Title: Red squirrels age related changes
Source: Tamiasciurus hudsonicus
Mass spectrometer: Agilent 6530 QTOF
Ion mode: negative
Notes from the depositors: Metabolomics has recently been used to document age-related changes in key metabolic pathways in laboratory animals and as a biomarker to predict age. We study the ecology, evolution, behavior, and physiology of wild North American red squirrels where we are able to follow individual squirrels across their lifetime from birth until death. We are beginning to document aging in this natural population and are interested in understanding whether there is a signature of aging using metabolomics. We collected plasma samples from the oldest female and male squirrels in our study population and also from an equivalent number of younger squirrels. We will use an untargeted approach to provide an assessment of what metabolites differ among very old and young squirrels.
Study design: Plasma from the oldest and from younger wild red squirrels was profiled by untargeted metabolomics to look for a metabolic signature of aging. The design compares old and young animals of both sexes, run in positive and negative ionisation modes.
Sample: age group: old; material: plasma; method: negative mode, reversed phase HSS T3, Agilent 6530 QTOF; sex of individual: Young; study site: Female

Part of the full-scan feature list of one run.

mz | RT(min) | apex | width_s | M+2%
415.286 | 22.52 | 1.2e4 | 6 | 12
391.287 | 22.53 | 4.4e4 | 13 | 9
466.296 | 22.53 | 1.3e4 | 3 | -
301.217 | 22.54 | 9.9e3 | 3 | -
592.363 | 22.55 | 7.5e4 | 3 | 7
582.334 | 22.55 | 1.3e4 | 3 | 41
786.565 | 22.55 | 1.0e4 | 3 | 17
526.352 | 22.55 | 9.4e3 | 3 | -
824.581 | 22.57 | 2.8e4 | 3 | 17
504.310 | 22.57 | 1.1e4 | 3 | 11
130.944 | 22.57 | 6.0e4 | 5 | -
100.934 | 22.57 | 4.3e4 | 5 | -
367.244 | 22.57 | 2.0e4 | 4 | 42
413.193 | 22.57 | 1.6e4 | 4 | -
467.336 | 22.57 | 9.7e3 | 5 | 22
277.218 | 22.58 | 3.9e6 | 3 | 2
313.194 | 22.58 | 2.0e5 | 3 | 33
345.205 | 22.58 | 1.7e5 | 4 | 3
577.425 | 22.58 | 1.6e5 | 4 | 9
311.169 | 22.58 | 1.1e5 | 4 | -
396.117 | 22.58 | 8.7e4 | 3 | 36
377.143 | 22.58 | 5.0e4 | 5 | 12
638.365 | 22.58 | 4.9e4 | 4 | 20
609.492 | 22.58 | 4.4e4 | 4 | 18
555.442 | 22.58 | 3.8e4 | 3 | 8
335.176 | 22.58 | 3.5e4 | 4 | 32
645.411 | 22.58 | 3.3e4 | 3 | -
116.928 | 22.58 | 2.9e4 | 4 | 10
623.507 | 22.58 | 2.3e4 | 5 | 16
438.061 | 22.58 | 2.1e4 | 3 | -
440.057 | 22.58 | 2.1e4 | 3 | -
877.630 | 22.58 | 1.8e4 | 3 | 19
451.341 | 22.58 | 1.5e4 | 6 | -
381.261 | 22.58 | 1.3e4 | 13 | 42
434.108 | 22.58 | 1.2e4 | 3 | 72
144.923 | 22.58 | 1.2e4 | 5 | -
450.171 | 22.58 | 8.4e3 | 6 | 15
889.586 | 22.59 | 3.3e4 | 4 | 54
423.312 | 22.59 | 2.6e4 | 3 | -
657.368 | 22.59 | 9.2e3 | 5 | 51
800.581 | 22.60 | 7.0e4 | 3 | 15
682.390 | 22.60 | 1.3e4 | 5 | 25
868.569 | 22.61 | 1.0e4 | 3 | 16
568.363 | 22.62 | 1.5e5 | 3 | -
480.310 | 22.62 | 2.9e4 | 3 | -
558.334 | 22.62 | 2.6e4 | 3 | -
413.307 | 22.62 | 1.1e4 | 3 | -
253.217 | 22.64 | 9.3e4 | 3 | -
593.275 | 22.64 | 1.5e4 | 14 | 9
552.368 | 22.64 | 1.4e4 | 3 | -
321.205 | 22.64 | 1.0e4 | 3 | -
241.217 | 22.65 | 1.7e4 | 3 | -
367.250 | 22.65 | 9.8e3 | 3 | -
417.302 | 22.67 | 1.0e5 | 3 | -
439.286 | 22.67 | 1.2e4 | 2 | -
301.218 | 22.67 | 1.3e5 | 4 | -
369.207 | 22.67 | 3.6e4 | 3 | -
625.426 | 22.67 | 2.2e4 | 3 | -
940.664 | 22.67 | 1.3e4 | 2 | -
730.395 | 22.67 | 1.3e4 | 3 | -
824.584 | 22.68 | 7.1e4 | 3 | -
558.335 | 22.68 | 5.8e4 | 4 | -
961.589 | 22.68 | 2.6e4 | 3 | 60
647.509 | 22.69 | 3.0e4 | 4 | -
633.493 | 22.69 | 3.0e4 | 4 | 21
560.333 | 22.69 | 2.0e4 | 4 | -
568.364 | 22.70 | 6.7e5 | 4 | 6
480.311 | 22.70 | 2.8e5 | 3 | 4
241.217 | 22.71 | 2.6e4 | 2 | -
559.338 | 22.71 | 1.6e4 | 4 | -
636.352 | 22.72 | 2.0e4 | 6 | -
291.233 | 22.72 | 1.3e4 | 3 | -
850.597 | 22.72 | 1.5e4 | 2 | 19
327.234 | 22.73 | 2.8e5 | 3 | 3
395.221 | 22.73 | 1.8e4 | 3 | -
826.596 | 22.73 | 1.8e4 | 3 | -
653.455 | 22.73 | 9.2e3 | 3 | -
303.234 | 22.74 | 8.8e5 | 3 | 3
339.209 | 22.74 | 5.5e4 | 2 | 34
802.598 | 22.74 | 4.7e4 | 3 | 14
371.222 | 22.74 | 3.6e4 | 3 | -
605.455 | 22.74 | 3.5e4 | 3 | 25
363.210 | 22.74 | 2.2e4 | 3 | 36
666.398 | 22.74 | 1.1e4 | 2 | -
636.516 | 22.74 | 8.9e3 | 2 | -
545.386 | 22.75 | 1.4e4 | 3 | -
455.340 | 22.75 | 1.3e4 | 3 | -
393.286 | 22.75 | 1.3e4 | 3 | -
439.342 | 22.75 | 1.2e4 | 4 | -
401.291 | 22.75 | 1.0e4 | 3 | -
920.647 | 22.75 | 9.1e3 | 2 | -
279.234 | 22.76 | 7.6e6 | 3 | 3
315.211 | 22.76 | 2.5e5 | 4 | 34
347.221 | 22.76 | 1.7e5 | 5 | 3
311.169 | 22.76 | 1.4e5 | 4 | 6
581.457 | 22.76 | 1.3e5 | 5 | 9
280.386 | 22.76 | 1.2e5 | 2 | -
325.239 | 22.76 | 1.2e5 | 3 | -
559.475 | 22.76 | 1.1e5 | 3 | 8
611.509 | 22.76 | 8.4e4 | 4 | 15
377.273 | 22.76 | 6.3e4 | 4 | 16
625.524 | 22.76 | 5.7e4 | 5 | 14
379.159 | 22.76 | 5.7e4 | 6 | 9
642.397 | 22.76 | 5.5e4 | 5 | 20
116.929 | 22.76 | 3.7e4 | 4 | -
885.554 | 22.76 | 3.0e4 | 4 | -
686.423 | 22.76 | 2.8e4 | 6 | 19
419.317 | 22.76 | 2.8e4 | 3 | -
895.635 | 22.76 | 2.0e4 | 5 | 63
452.187 | 22.76 | 1.9e4 | 6 | -
433.333 | 22.76 | 1.6e4 | 5 | 12
431.317 | 22.76 | 1.6e4 | 3 | -
383.312 | 22.76 | 1.5e4 | 3 | -
453.358 | 22.76 | 1.5e4 | 3 | -
392.291 | 22.76 | 1.4e4 | 22 | -
861.552 | 22.76 | 1.3e4 | 4 | 24
466.167 | 22.76 | 8.5e3 | 4 | -
387.255 | 22.77 | 3.6e4 | 2 | -
649.444 | 22.77 | 3.0e4 | 5 | 16
415.208 | 22.77 | 1.8e4 | 6 | -
594.379 | 22.77 | 1.5e4 | 3 | -
883.678 | 22.77 | 1.4e4 | 4 | -
443.317 | 22.77 | 1.4e4 | 3 | -
828.613 | 22.77 | 1.1e4 | 3 | 20
451.339 | 22.77 | 1.0e4 | 4 | -
661.400 | 22.77 | 8.8e3 | 6 | 56
398.133 | 22.77 | 8.5e4 | 5 | 37
367.246 | 22.77 | 3.7e4 | 5 | 43
440.078 | 22.77 | 1.6e4 | 4 | 91
436.125 | 22.77 | 1.1e4 | 4 | 61
337.192 | 22.78 | 2.6e4 | 6 | -
601.448 | 22.79 | 2.5e4 | 3 | -
464.315 | 22.83 | 3.2e4 | 3 | -
267.233 | 22.83 | 1.6e4 | 4 | -
482.292 | 22.83 | 1.1e4 | 3 | 9
582.378 | 22.84 | 3.8e4 | 3 | 7
445.332 | 22.84 | 3.5e4 | 5 | -
587.507 | 22.87 | 1.8e4 | 3 | -
391.208 | 22.87 | 1.1e4 | 4 | -
255.233 | 22.88 | 9.3e5 | 2 | 2
305.249 | 22.88 | 7.0e5 | 3 | 3
374.133 | 22.88 | 6.4e4 | 3 | 39
323.220 | 22.88 | 5.7e4 | 4 | -
130.944 | 22.88 | 5.6e4 | 41 | -
301.238 | 22.88 | 5.3e4 | 2 | 7
466.331 | 22.88 | 3.8e4 | 2 | 9
355.158 | 22.88 | 3.2e4 | 4 | 10
583.471 | 22.88 | 2.9e4 | 3 | 11
533.455 | 22.88 | 2.8e4 | 3 | 9
291.209 | 22.88 | 2.6e4 | 2 | -
594.397 | 22.88 | 2.3e4 | 4 | -
511.473 | 22.88 | 2.2e4 | 2 | -
383.258 | 22.88 | 1.8e4 | 4 | -
313.191 | 22.88 | 1.8e4 | 4 | -
602.521 | 22.88 | 1.7e4 | 4 | -
638.424 | 22.88 | 1.6e4 | 4 | 20
595.408 | 22.88 | 1.3e4 | 4 | -
637.523 | 22.88 | 1.3e4 | 3 | -
428.187 | 22.88 | 1.2e4 | 5 | 15
479.374 | 22.88 | 8.7e3 | 4 | -
329.249 | 22.89 | 1.3e5 | 2 | 3
341.226 | 22.89 | 6.5e4 | 3 | 34
373.236 | 22.89 | 4.6e4 | 3 | -
100.934 | 22.89 | 4.0e4 | 54 | -
365.222 | 22.89 | 2.3e4 | 2 | -
363.208 | 22.89 | 1.6e4 | 3 | -
644.411 | 22.89 | 1.5e4 | 4 | -
374.234 | 22.89 | 1.5e4 | 3 | -
633.485 | 22.89 | 1.4e4 | 3 | -
397.234 | 22.89 | 1.4e4 | 3 | -
424.148 | 22.89 | 1.3e4 | 4 | 40
688.437 | 22.89 | 1.1e4 | 4 | 23
651.526 | 22.90 | 1.6e4 | 3 | -
405.173 | 22.90 | 1.1e4 | 5 | 16
293.248 | 22.92 | 3.0e4 | 2 | -
381.174 | 22.96 | 5.5e4 | 5 | 10
381.258 | 22.96 | 5.1e4 | 5 | -
339.208 | 22.96 | 3.0e4 | 4 | 33
417.223 | 22.96 | 1.9e4 | 5 | -
889.723 | 22.96 | 1.6e4 | 3 | 19
522.286 | 22.96 | 1.6e4 | 3 | -
861.549 | 22.96 | 1.3e4 | 3 | 21
411.347 | 22.96 | 9.2e3 | 3 | -
281.249 | 22.97 | 3.5e6 | 3 | 2
317.225 | 22.97 | 1.9e5 | 3 | 32
349.236 | 22.97 | 1.4e5 | 3 | 3
585.487 | 22.97 | 1.1e5 | 3 | 8
327.255 | 22.97 | 8.6e4 | 3 | -
400.148 | 22.97 | 8.6e4 | 3 | 38
563.505 | 22.97 | 8.2e4 | 3 | 8
627.539 | 22.97 | 7.1e4 | 3 | 14
646.428 | 22.97 | 4.6e4 | 4 | 21
885.551 | 22.97 | 3.4e4 | 3 | 18
690.453 | 22.97 | 3.3e4 | 5 | 19
653.473 | 22.97 | 3.0e4 | 3 | -
116.928 | 22.97 | 2.5e4 | 4 | -
901.679 | 22.97 | 1.9e4 | 4 | 55
454.203 | 22.97 | 1.8e4 | 6 | 12
312.172 | 22.97 | 1.5e4 | 3 | -
442.094 | 22.97 | 1.3e4 | 3 | 91
